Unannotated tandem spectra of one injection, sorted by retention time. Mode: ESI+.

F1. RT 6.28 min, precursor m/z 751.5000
{"peaks": [[109.0735, 2], [243.0695, 1], [307.2196, 1], [309.2322, 3], [311.2463, 4], [312.2503, 2], [335.2486, 2], [467.2574, 8], [468.2668, 2], [473.3070, 1], [495.2903, 62], [496.2928, 15], [497.2917, 4], [587.4628, 1], [613.2807, 1], [748.5051, 6], [749.5187, 3], [751.4987, 100]]}

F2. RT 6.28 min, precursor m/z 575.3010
{"peaks": [[435.2496, 3], [447.2156, 3], [461.2276, 3], [504.2455, 3], [505.2543, 3], [507.2723, 8], [508.2750, 3], [515.2427, 3], [516.2492, 2], [517.2561, 3], [532.2446, 14], [533.2520, 45], [534.2560, 20], [535.2682, 100], [536.2717, 29], [537.2742, 4], [549.3185, 4], [575.3009, 50]]}

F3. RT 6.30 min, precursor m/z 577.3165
{"peaks": [[435.2485, 2], [447.2148, 2], [461.2314, 1], [506.2290, 1], [507.2735, 6], [508.2758, 2], [517.2576, 1], [532.2444, 2], [533.2514, 4], [534.2590, 4], [535.2687, 59], [536.2720, 23], [537.2754, 4], [549.3212, 2], [575.3004, 6], [577.3165, 100]]}

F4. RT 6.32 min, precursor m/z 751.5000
{"peaks": [[95.0559, 4], [161.1108, 4], [283.2171, 3], [307.2155, 6], [309.2324, 8], [311.2497, 5], [335.2484, 6], [337.2660, 6], [467.2596, 16], [468.2627, 6], [495.2911, 67], [496.2931, 22], [497.2919, 3], [587.4635, 4], [613.2790, 3], [748.5096, 23], [749.5167, 12], [751.4987, 100]]}

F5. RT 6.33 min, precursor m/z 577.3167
{"peaks": [[435.2494, 3], [447.2137, 3], [461.2297, 2], [506.2292, 2], [507.2727, 8], [508.2756, 3], [517.2576, 2], [533.2523, 2], [534.2604, 3], [535.2688, 69], [536.2720, 27], [537.2747, 5], [549.3214, 3], [575.3011, 2], [577.3166, 100]]}

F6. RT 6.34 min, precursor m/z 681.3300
{"peaks": [[465.2248, 13], [480.2488, 15], [503.2427, 23], [521.2532, 8], [563.3010, 51], [564.3036, 22], [565.2442, 16], [589.2783, 15], [590.2847, 9], [607.2911, 72], [608.2932, 28], [621.3043, 13], [622.3130, 30], [623.3167, 12], [649.3028, 100], [650.3046, 45], [651.3068, 9], [681.3292, 85]]}

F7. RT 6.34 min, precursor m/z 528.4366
{"peaks": [[442.3609, 59], [443.3650, 17], [444.3679, 2], [528.4366, 100]]}

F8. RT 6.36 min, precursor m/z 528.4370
{"peaks": [[442.3608, 60], [443.3645, 17], [444.3664, 3], [528.4368, 100]]}

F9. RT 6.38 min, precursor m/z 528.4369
{"peaks": [[442.3612, 62], [443.3652, 18], [444.3657, 3], [528.4366, 100]]}

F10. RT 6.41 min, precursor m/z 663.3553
{"peaks": [[509.2720, 4], [517.2570, 1], [533.2527, 3], [534.2593, 2], [535.2690, 26], [536.2715, 11], [537.2736, 2], [575.3015, 10], [576.3042, 4], [577.3163, 59], [578.3190, 25], [579.3221, 5], [603.2946, 1], [621.3071, 12], [622.3093, 5], [663.3548, 100]]}

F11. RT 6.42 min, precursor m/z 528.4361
{"peaks": [[442.3611, 62], [443.3643, 18], [444.3664, 2], [528.4364, 100]]}

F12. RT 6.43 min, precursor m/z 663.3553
{"peaks": [[509.2730, 4], [517.2563, 2], [533.2530, 3], [534.2599, 3], [535.2686, 32], [536.2714, 12], [537.2748, 2], [575.3014, 11], [576.3042, 5], [577.3167, 63], [578.3197, 26], [579.3226, 6], [621.3079, 12], [622.3110, 5], [663.3551, 100]]}

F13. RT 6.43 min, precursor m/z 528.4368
{"peaks": [[442.3610, 67], [443.3644, 18], [444.3684, 2], [528.4368, 100]]}

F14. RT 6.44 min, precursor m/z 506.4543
{"peaks": [[83.0533, 19], [84.0493, 25], [93.0401, 19], [95.0559, 28], [97.0349, 24], [97.0716, 45], [109.0373, 29], [111.0892, 24], [123.0539, 23], [153.1055, 25], [170.1326, 37], [291.2962, 34], [301.2774, 28], [319.2899, 100], [320.2928, 21], [418.3979, 32], [488.4453, 58], [489.4429, 22]]}

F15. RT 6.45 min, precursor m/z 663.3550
{"peaks": [[509.2724, 3], [517.2582, 2], [533.2540, 3], [534.2598, 3], [535.2684, 35], [536.2720, 12], [537.2745, 3], [575.3007, 12], [576.3042, 6], [577.3163, 67], [578.3195, 28], [579.3228, 5], [603.2964, 1], [621.3079, 13], [622.3101, 5], [663.3547, 100]]}

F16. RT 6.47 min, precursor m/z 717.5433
{"peaks": [[217.1011, 24], [245.1363, 41], [259.1506, 23], [311.2458, 35], [313.2033, 67], [329.2009, 28], [381.2690, 72], [441.1169, 31], [449.3398, 30], [479.3430, 26], [495.2922, 25], [685.5216, 45], [699.5392, 45], [700.5404, 33], [714.4593, 27], [715.3475, 32], [715.4947, 75], [717.5427, 100]]}

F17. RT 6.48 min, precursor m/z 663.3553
{"peaks": [[509.2735, 5], [517.2559, 2], [533.2517, 4], [534.2590, 4], [535.2687, 38], [536.2720, 13], [537.2766, 2], [575.3007, 14], [576.3050, 7], [577.3167, 69], [578.3204, 30], [579.3237, 6], [603.2965, 1], [621.3077, 12], [622.3115, 4], [663.3550, 100]]}

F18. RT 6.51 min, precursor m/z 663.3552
{"peaks": [[517.2588, 2], [533.2532, 4], [534.2588, 3], [535.2686, 38], [536.2723, 14], [537.2760, 3], [575.3011, 16], [576.3049, 7], [577.3163, 73], [578.3193, 32], [579.3228, 6], [621.3079, 13], [622.3108, 6], [663.3550, 100]]}

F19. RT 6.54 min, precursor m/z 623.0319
{"peaks": [[125.9658, 4], [289.9317, 6], [331.9440, 11], [351.9518, 8], [353.9457, 4], [373.9577, 5], [393.9637, 21], [413.9708, 14], [415.9668, 12], [455.9830, 18], [457.9783, 7], [475.9891, 22], [477.9851, 35], [540.0043, 89], [541.0070, 10], [558.0151, 29], [621.4275, 27], [623.0314, 100]]}

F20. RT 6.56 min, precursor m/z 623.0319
{"peaks": [[269.9253, 4], [289.9320, 6], [291.9267, 4], [331.9447, 10], [351.9516, 8], [353.9466, 4], [393.9637, 21], [413.9706, 14], [415.9663, 12], [455.9829, 18], [457.9805, 6], [475.9893, 22], [477.9858, 35], [540.0037, 93], [541.0067, 11], [558.0143, 30], [621.4266, 34], [623.0313, 100]]}

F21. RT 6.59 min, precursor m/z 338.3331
{"peaks": [[69.0368, 4], [83.0534, 7], [93.0401, 4], [97.0349, 4], [97.0711, 9], [109.0741, 4], [111.0534, 5], [114.0643, 8], [121.0739, 6], [135.0940, 6], [139.0903, 4], [149.1083, 7], [167.9725, 100], [168.9731, 4], [169.9700, 8], [256.2500, 15], [336.1755, 6], [338.3330, 8]]}

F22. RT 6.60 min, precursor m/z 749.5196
{"peaks": [[133.0770, 1], [162.0693, 2], [291.1843, 1], [309.2288, 1], [311.2459, 3], [351.2399, 1], [421.2513, 1], [493.2729, 2], [495.2875, 5], [496.2964, 1], [497.3072, 1], [745.7418, 1], [746.4958, 1], [746.6803, 4], [746.7467, 2], [747.5042, 26], [747.6902, 2], [749.5190, 100]]}

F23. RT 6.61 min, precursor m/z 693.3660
{"peaks": [[473.2310, 9], [503.2367, 7], [531.2380, 21], [532.2388, 10], [559.2323, 8], [563.3019, 8], [573.2848, 100], [574.2894, 36], [591.2830, 12], [601.2834, 19], [602.2849, 9], [621.3629, 7], [633.3072, 100], [634.3104, 44], [635.3160, 10], [651.3157, 12], [661.3378, 10], [693.3661, 89]]}

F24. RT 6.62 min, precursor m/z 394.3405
{"peaks": [[134.0717, 11], [135.0754, 1], [322.2436, 2], [323.2510, 3], [324.2542, 1], [394.3404, 100]]}

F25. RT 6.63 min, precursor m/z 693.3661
{"peaks": [[473.2285, 8], [503.2405, 6], [531.2374, 19], [532.2403, 11], [549.2450, 6], [559.2332, 9], [563.2956, 7], [573.2850, 85], [574.2886, 31], [575.2928, 6], [591.2687, 12], [601.2786, 12], [602.2806, 5], [633.3069, 100], [634.3096, 41], [635.3140, 10], [651.3190, 10], [693.3656, 87]]}

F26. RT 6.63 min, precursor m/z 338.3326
{"peaks": [[83.0540, 11], [95.0560, 5], [97.0715, 9], [107.0574, 9], [111.0897, 7], [121.0737, 6], [135.0910, 11], [139.0877, 5], [142.0951, 5], [149.1109, 4], [167.9732, 100], [168.9769, 7], [169.9692, 12], [177.1449, 4], [256.2492, 11], [296.3197, 6], [336.1722, 4], [338.3339, 10]]}

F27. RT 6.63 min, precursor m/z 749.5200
{"peaks": [[135.0911, 1], [162.0692, 2], [309.2314, 5], [311.2490, 5], [313.2587, 2], [337.2650, 2], [491.2539, 1], [495.2890, 5], [496.2927, 1], [497.3050, 2], [627.6044, 1], [746.5053, 1], [746.6874, 4], [746.7462, 1], [747.5041, 14], [747.7018, 2], [747.7623, 1], [749.5199, 100]]}

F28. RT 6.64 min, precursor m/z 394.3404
{"peaks": [[134.0719, 15], [135.0754, 2], [322.2428, 2], [323.2513, 3], [324.2539, 1], [394.3405, 100]]}

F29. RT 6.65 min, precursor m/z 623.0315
{"peaks": [[269.9248, 5], [289.9314, 6], [291.9263, 4], [331.9449, 10], [351.9514, 8], [353.9464, 5], [393.9651, 20], [413.9705, 12], [415.9666, 12], [455.9843, 17], [457.9819, 5], [475.9898, 19], [477.9853, 32], [540.0038, 89], [541.0059, 9], [558.0148, 27], [621.4280, 5], [623.0319, 100]]}

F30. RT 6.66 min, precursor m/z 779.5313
{"peaks": [[237.2066, 1], [311.2479, 4], [312.2515, 2], [313.2618, 2], [495.2899, 63], [496.2929, 17], [497.2959, 3], [779.5305, 100]]}

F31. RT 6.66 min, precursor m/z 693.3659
{"peaks": [[459.2097, 4], [473.2307, 9], [531.2379, 20], [532.2416, 7], [559.2319, 9], [563.2983, 6], [573.2850, 73], [574.2879, 33], [575.2916, 5], [591.2598, 10], [591.2930, 7], [601.2819, 15], [602.2820, 7], [633.3082, 100], [634.3102, 45], [635.3141, 8], [651.3179, 7], [693.3660, 55]]}

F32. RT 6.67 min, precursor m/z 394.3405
{"peaks": [[134.0718, 14], [135.0752, 2], [322.2435, 2], [323.2504, 3], [324.2554, 1], [394.3404, 100]]}

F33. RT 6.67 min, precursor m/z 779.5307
{"peaks": [[311.2480, 4], [312.2507, 2], [473.3069, 1], [495.2902, 61], [496.2933, 17], [497.2954, 3], [779.5306, 100]]}

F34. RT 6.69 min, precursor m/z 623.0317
{"peaks": [[125.9658, 4], [289.9318, 6], [329.9492, 4], [331.9440, 10], [351.9502, 8], [353.9467, 4], [393.9634, 17], [395.9594, 4], [413.9717, 12], [415.9665, 11], [455.9840, 18], [457.9792, 5], [475.9908, 16], [477.9850, 32], [540.0045, 78], [541.0047, 9], [558.0147, 26], [623.0314, 100]]}

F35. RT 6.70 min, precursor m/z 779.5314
{"peaks": [[237.2070, 1], [311.2480, 5], [312.2510, 2], [495.2899, 65], [496.2936, 17], [497.2953, 3], [779.5305, 100]]}

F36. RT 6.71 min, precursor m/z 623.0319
{"peaks": [[269.9242, 4], [289.9318, 5], [331.9450, 10], [351.9513, 6], [353.9468, 4], [373.9565, 4], [393.9641, 17], [395.9582, 4], [413.9706, 12], [415.9668, 10], [455.9828, 16], [457.9773, 5], [475.9903, 20], [477.9854, 34], [540.0040, 85], [541.0068, 10], [558.0152, 28], [623.0313, 100]]}

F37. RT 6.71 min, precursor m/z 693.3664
{"peaks": [[473.2310, 6], [515.2424, 4], [531.2368, 17], [532.2420, 6], [559.2334, 7], [563.3002, 4], [573.2859, 73], [574.2886, 30], [575.2924, 7], [591.2606, 9], [592.2651, 4], [601.2808, 13], [602.2828, 6], [633.3071, 100], [634.3105, 45], [635.3130, 8], [651.3156, 3], [693.3651, 25]]}

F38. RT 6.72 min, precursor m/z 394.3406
{"peaks": [[134.0719, 15], [135.0753, 2], [322.2437, 2], [323.2507, 3], [324.2541, 1], [394.3407, 100]]}

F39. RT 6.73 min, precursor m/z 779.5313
{"peaks": [[311.2482, 4], [312.2507, 2], [495.2902, 63], [496.2934, 18], [497.2971, 3], [779.5308, 100]]}

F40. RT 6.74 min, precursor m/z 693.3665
{"peaks": [[459.2160, 3], [473.2291, 8], [531.2372, 17], [532.2433, 7], [559.2344, 6], [563.2995, 3], [573.2849, 74], [574.2883, 34], [575.2925, 7], [591.2596, 9], [592.2644, 4], [601.2809, 14], [602.2840, 6], [633.3069, 100], [634.3107, 46], [635.3131, 9], [651.3177, 3], [693.3655, 27]]}

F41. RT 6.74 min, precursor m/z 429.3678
{"peaks": [[137.0717, 5], [149.0732, 12], [159.0947, 3], [163.0902, 17], [165.0697, 100], [166.0734, 11], [173.0758, 3], [175.0914, 7], [177.0707, 15], [177.1071, 3], [187.0935, 4], [191.0876, 16], [192.0910, 3], [201.1085, 3], [205.1049, 16], [219.1216, 9], [233.1381, 6], [429.3678, 11]]}

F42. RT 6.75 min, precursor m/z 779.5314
{"peaks": [[237.2055, 1], [311.2481, 5], [312.2511, 2], [473.3085, 1], [495.2902, 69], [496.2933, 18], [497.2961, 3], [779.5309, 100]]}

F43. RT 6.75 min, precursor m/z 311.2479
{"peaks": [[67.0199, 13], [69.0362, 28], [79.0218, 16], [81.0378, 31], [83.0540, 44], [93.0393, 30], [95.0560, 63], [97.0367, 14], [97.0721, 36], [107.0578, 30], [109.0728, 25], [121.0744, 42], [125.0707, 13], [135.0924, 42], [137.1084, 10], [149.1084, 17], [163.1262, 21], [311.2479, 100]]}

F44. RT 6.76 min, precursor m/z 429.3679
{"peaks": [[135.0557, 3], [137.0720, 5], [139.0516, 3], [149.0731, 11], [163.0902, 18], [165.0697, 100], [166.0734, 12], [175.0917, 6], [177.0706, 18], [177.1070, 3], [187.0932, 3], [189.1085, 3], [191.0877, 15], [201.1099, 4], [205.1046, 16], [219.1216, 9], [233.1376, 4], [429.3678, 11]]}

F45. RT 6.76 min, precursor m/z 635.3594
{"peaks": [[461.2298, 6], [462.2318, 3], [463.2121, 2], [478.2321, 2], [533.2539, 38], [534.2580, 16], [535.2618, 3], [550.2552, 11], [551.2611, 5], [563.3029, 3], [564.3104, 3], [575.3002, 94], [576.3031, 40], [577.3088, 8], [592.3038, 15], [593.3096, 26], [594.3144, 9], [635.3585, 100]]}

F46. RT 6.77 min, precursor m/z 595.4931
{"peaks": [[81.0380, 5], [83.0533, 5], [95.0556, 10], [97.0721, 6], [109.0739, 9], [121.0750, 8], [123.0909, 8], [135.0923, 7], [137.1074, 5], [149.1096, 5], [151.1250, 4], [219.1942, 5], [237.2050, 14], [311.2479, 100], [312.2508, 19], [553.2782, 4], [593.3131, 13], [595.4937, 6]]}

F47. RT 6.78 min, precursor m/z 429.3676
{"peaks": [[109.0732, 3], [135.0560, 4], [137.0718, 5], [149.0731, 12], [163.0901, 18], [165.0696, 100], [166.0735, 13], [173.1120, 3], [175.0913, 7], [177.0706, 19], [177.1072, 4], [187.0929, 3], [191.0879, 18], [201.1091, 4], [205.1047, 17], [219.1217, 9], [233.1393, 4], [429.3670, 11]]}

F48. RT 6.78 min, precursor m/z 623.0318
{"peaks": [[269.9245, 4], [287.9346, 4], [289.9329, 5], [331.9444, 10], [333.9393, 4], [351.9517, 7], [393.9635, 20], [413.9703, 11], [415.9673, 12], [455.9840, 16], [457.9808, 5], [475.9896, 18], [477.9863, 31], [478.9855, 4], [540.0039, 86], [541.0060, 10], [558.0151, 26], [623.0317, 100]]}

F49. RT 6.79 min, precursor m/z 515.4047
{"peaks": [[95.0557, 4], [109.0742, 3], [193.1013, 100], [193.1761, 5], [194.1055, 14], [235.0780, 5], [237.0945, 15], [238.0968, 2], [458.3928, 2], [515.4014, 4]]}

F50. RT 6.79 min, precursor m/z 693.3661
{"peaks": [[162.0711, 6], [311.2868, 4], [473.2296, 9], [531.2350, 21], [532.2402, 8], [559.2338, 7], [563.2979, 6], [573.2847, 81], [574.2902, 41], [575.2896, 6], [591.2670, 8], [601.2769, 13], [602.2816, 7], [633.3071, 100], [634.3102, 54], [635.3137, 8], [691.4930, 4], [693.3617, 27]]}

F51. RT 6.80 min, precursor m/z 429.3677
{"peaks": [[135.0557, 4], [137.0720, 6], [139.0509, 3], [149.0733, 14], [163.0901, 19], [165.0698, 100], [166.0732, 11], [175.0915, 6], [177.0709, 19], [177.1080, 3], [187.0928, 4], [191.0877, 17], [192.0913, 3], [201.1095, 4], [205.1053, 15], [219.1218, 9], [233.1381, 5], [429.3667, 12]]}

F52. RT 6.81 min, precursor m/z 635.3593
{"peaks": [[460.2220, 2], [461.2292, 7], [462.2321, 2], [477.2253, 3], [478.2324, 2], [533.2526, 40], [534.2572, 15], [535.2550, 3], [550.2540, 9], [551.2633, 7], [563.3005, 2], [575.3007, 100], [576.3044, 45], [577.3059, 10], [592.3040, 15], [593.3094, 23], [594.3134, 10], [635.3587, 98]]}

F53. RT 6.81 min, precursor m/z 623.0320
{"peaks": [[289.9325, 5], [331.9445, 9], [351.9513, 7], [393.9642, 15], [413.9711, 10], [415.9675, 10], [455.9828, 14], [457.9796, 5], [475.9897, 16], [477.9857, 28], [540.0043, 72], [541.0063, 8], [558.0148, 24], [623.0316, 100]]}

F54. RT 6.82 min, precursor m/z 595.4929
{"peaks": [[81.0372, 4], [83.0529, 5], [95.0563, 7], [97.0717, 6], [109.0729, 9], [111.0888, 4], [121.0751, 9], [123.0906, 8], [135.0918, 9], [137.1082, 6], [149.1071, 4], [219.1932, 8], [237.2066, 16], [311.2480, 100], [312.2508, 22], [313.2562, 4], [593.3109, 7], [595.4893, 7]]}

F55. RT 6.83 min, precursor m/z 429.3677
{"peaks": [[135.0564, 4], [137.0719, 5], [149.0730, 12], [159.0950, 3], [163.0906, 18], [165.0697, 100], [166.0735, 12], [175.0912, 5], [177.0709, 19], [177.1077, 3], [178.0739, 3], [187.0928, 3], [191.0881, 17], [201.1095, 3], [205.1045, 16], [219.1222, 8], [233.1379, 5], [429.3676, 12]]}

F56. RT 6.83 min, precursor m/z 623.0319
{"peaks": [[289.9310, 5], [290.9152, 4], [331.9442, 9], [351.9506, 6], [353.9480, 4], [373.9581, 4], [393.9639, 18], [413.9702, 10], [415.9661, 10], [455.9834, 16], [457.9789, 5], [475.9903, 16], [477.9850, 30], [540.0040, 81], [541.0062, 9], [558.0152, 26], [623.0313, 100]]}

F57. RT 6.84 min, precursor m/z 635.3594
{"peaks": [[460.2228, 3], [461.2282, 5], [462.2331, 2], [475.3143, 5], [533.2530, 30], [534.2567, 11], [535.2567, 3], [550.2545, 7], [551.2639, 5], [575.3013, 100], [576.3041, 43], [577.3065, 8], [592.3053, 11], [593.3102, 13], [594.3077, 5], [632.4557, 3], [633.4626, 3], [635.3593, 47]]}

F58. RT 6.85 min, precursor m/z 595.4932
{"peaks": [[95.0553, 25], [97.0724, 15], [105.0424, 12], [109.0751, 12], [121.0745, 21], [123.0896, 26], [145.0779, 12], [149.1093, 11], [151.0899, 16], [157.0794, 15], [165.0484, 10], [165.1054, 13], [173.1130, 13], [195.0977, 22], [237.2061, 27], [311.2477, 100], [312.2504, 25], [593.3055, 29]]}

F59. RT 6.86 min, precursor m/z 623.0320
{"peaks": [[269.9234, 4], [289.9304, 5], [331.9446, 9], [351.9504, 6], [393.9641, 18], [413.9711, 11], [415.9678, 11], [455.9824, 16], [457.9796, 6], [475.9899, 19], [477.9856, 32], [540.0045, 83], [541.0068, 10], [558.0156, 23], [623.0314, 100]]}

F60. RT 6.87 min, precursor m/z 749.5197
{"peaks": [[149.1089, 1], [162.0717, 1], [237.2065, 1], [311.2484, 3], [312.2487, 1], [313.2630, 1], [473.3077, 2], [495.2903, 24], [496.2917, 6], [497.2922, 1], [745.7343, 1], [746.5270, 1], [746.6853, 2], [746.7564, 2], [747.4272, 1], [747.4966, 1], [747.6902, 1], [749.5197, 100]]}

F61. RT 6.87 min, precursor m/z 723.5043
{"peaks": [[162.0678, 2], [285.2281, 2], [311.2479, 24], [312.2487, 3], [418.2651, 2], [469.2739, 8], [470.2751, 2], [478.3261, 2], [495.2906, 14], [496.2931, 3], [547.4678, 4], [685.4401, 2], [720.5087, 2], [721.2731, 5], [721.3959, 3], [721.5106, 2], [721.5538, 2], [723.5046, 100]]}

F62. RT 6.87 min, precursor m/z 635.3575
{"peaks": [[234.0973, 3], [378.2246, 2], [461.2256, 5], [475.3093, 16], [476.3134, 5], [533.2529, 23], [534.2557, 11], [550.2524, 4], [575.3004, 100], [576.3047, 42], [577.3071, 10], [591.2914, 3], [592.3044, 8], [593.3112, 10], [594.3098, 3], [632.4617, 4], [633.4760, 3], [635.3565, 35]]}

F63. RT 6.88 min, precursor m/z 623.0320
{"peaks": [[269.9249, 5], [289.9316, 6], [331.9448, 10], [351.9526, 8], [353.9483, 5], [373.9568, 5], [393.9637, 20], [395.9617, 5], [413.9712, 14], [415.9668, 13], [455.9833, 19], [457.9802, 6], [475.9906, 22], [477.9862, 36], [540.0042, 90], [541.0076, 10], [558.0161, 30], [623.0318, 100]]}

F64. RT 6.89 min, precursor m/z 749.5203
{"peaks": [[127.0142, 1], [237.2072, 1], [311.2489, 3], [312.2510, 1], [473.3092, 1], [495.2906, 24], [496.2938, 7], [497.2920, 1], [746.6894, 1], [747.5255, 1], [747.6937, 1], [749.5199, 100]]}

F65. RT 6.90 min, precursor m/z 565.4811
{"peaks": [[83.0539, 5], [95.0554, 7], [97.0721, 6], [107.0576, 5], [109.0737, 5], [121.0751, 14], [123.0904, 6], [135.0932, 10], [149.1091, 6], [205.1414, 7], [219.1945, 7], [237.2070, 12], [287.1277, 7], [311.2479, 100], [312.2503, 21], [547.4686, 20], [548.4730, 7], [565.4823, 5]]}

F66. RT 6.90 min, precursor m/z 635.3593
{"peaks": [[234.0990, 8], [367.1985, 8], [461.2299, 9], [469.2238, 6], [475.3102, 46], [476.3149, 15], [533.2541, 41], [534.2585, 12], [550.2552, 8], [575.2987, 100], [576.3038, 43], [592.3004, 12], [593.2825, 15], [632.4487, 6], [632.5044, 6], [633.3824, 7], [633.4571, 8], [635.3502, 38]]}

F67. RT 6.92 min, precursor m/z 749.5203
{"peaks": [[111.0894, 1], [135.0927, 1], [237.2074, 1], [311.2492, 4], [312.2496, 1], [313.2620, 1], [473.3080, 2], [495.2904, 24], [496.2955, 7], [497.3007, 1], [745.7365, 1], [746.5314, 1], [746.6866, 1], [746.7544, 1], [747.4569, 1], [747.6873, 1], [747.7549, 1], [749.5195, 100]]}

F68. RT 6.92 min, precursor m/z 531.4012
{"peaks": [[109.0731, 3], [119.0579, 3], [121.0751, 3], [133.0762, 3], [145.0768, 4], [159.0964, 4], [191.0855, 100], [192.0900, 8], [209.0978, 19], [253.0907, 12], [412.3141, 9], [426.3664, 3], [444.3694, 3], [498.3898, 18], [499.3914, 3], [516.4708, 3], [529.4494, 3], [531.3966, 6]]}

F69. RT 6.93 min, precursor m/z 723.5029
{"peaks": [[162.0696, 3], [237.2045, 3], [311.2500, 30], [312.2485, 4], [469.2753, 10], [495.2888, 14], [496.2934, 3], [547.4727, 8], [571.1871, 4], [574.1870, 3], [685.4308, 4], [690.2571, 3], [720.4931, 6], [720.5637, 3], [721.2773, 34], [721.3943, 3], [721.5219, 4], [723.5040, 100]]}

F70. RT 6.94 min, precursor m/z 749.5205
{"peaks": [[95.0555, 1], [127.0170, 1], [219.1944, 1], [237.2086, 1], [311.2474, 5], [312.2506, 1], [313.2608, 1], [473.3138, 1], [495.2900, 22], [496.2928, 7], [497.2950, 1], [587.4623, 1], [746.6796, 1], [746.7468, 1], [747.4645, 1], [747.5250, 1], [747.6749, 1], [749.5197, 100]]}

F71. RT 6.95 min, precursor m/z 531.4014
{"peaks": [[119.0584, 3], [135.0918, 2], [145.0777, 3], [171.0943, 3], [191.0854, 100], [192.0896, 15], [197.1131, 2], [209.0975, 17], [232.1178, 4], [253.0898, 13], [254.0948, 3], [347.3212, 3], [412.3144, 8], [498.3871, 12], [499.3903, 4], [531.3979, 5]]}

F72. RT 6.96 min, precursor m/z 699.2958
{"peaks": [[311.2848, 6], [565.2031, 10], [566.2026, 5], [593.1962, 6], [607.2472, 45], [608.2503, 17], [609.2481, 15], [625.2233, 10], [635.2441, 18], [636.2491, 7], [637.2372, 6], [667.2680, 100], [668.2739, 41], [669.2679, 40], [670.2679, 10], [681.5182, 7], [697.5228, 8], [699.2974, 23]]}

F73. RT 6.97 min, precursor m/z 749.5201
{"peaks": [[123.0909, 1], [127.0150, 1], [237.2093, 1], [243.0695, 1], [311.2479, 4], [312.2496, 1], [313.2563, 1], [473.3055, 1], [495.2899, 25], [496.2923, 7], [497.2936, 1], [691.3512, 1], [745.7445, 1], [746.6890, 1], [746.7390, 1], [747.5366, 1], [747.6783, 1], [749.5199, 100]]}

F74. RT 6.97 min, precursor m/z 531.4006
{"peaks": [[105.0412, 3], [119.0590, 2], [121.0733, 3], [161.1122, 3], [170.1349, 3], [191.0856, 100], [192.0882, 14], [209.0970, 14], [232.1184, 5], [253.0908, 14], [253.1395, 3], [412.3131, 10], [413.3141, 3], [426.3721, 2], [498.3894, 17], [499.3935, 4], [529.4623, 2], [531.3949, 9]]}

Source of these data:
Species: Moorena bouillonii
Mass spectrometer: impact HD
Extract: dichloromethane-methanol (2:1)
Latitude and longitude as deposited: 13.44 N, 144.64 E
Material: cyanobacterial biomass
Setting: Guam
Shrimp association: nonshrimp
Study: Moorena bouillonii extracts
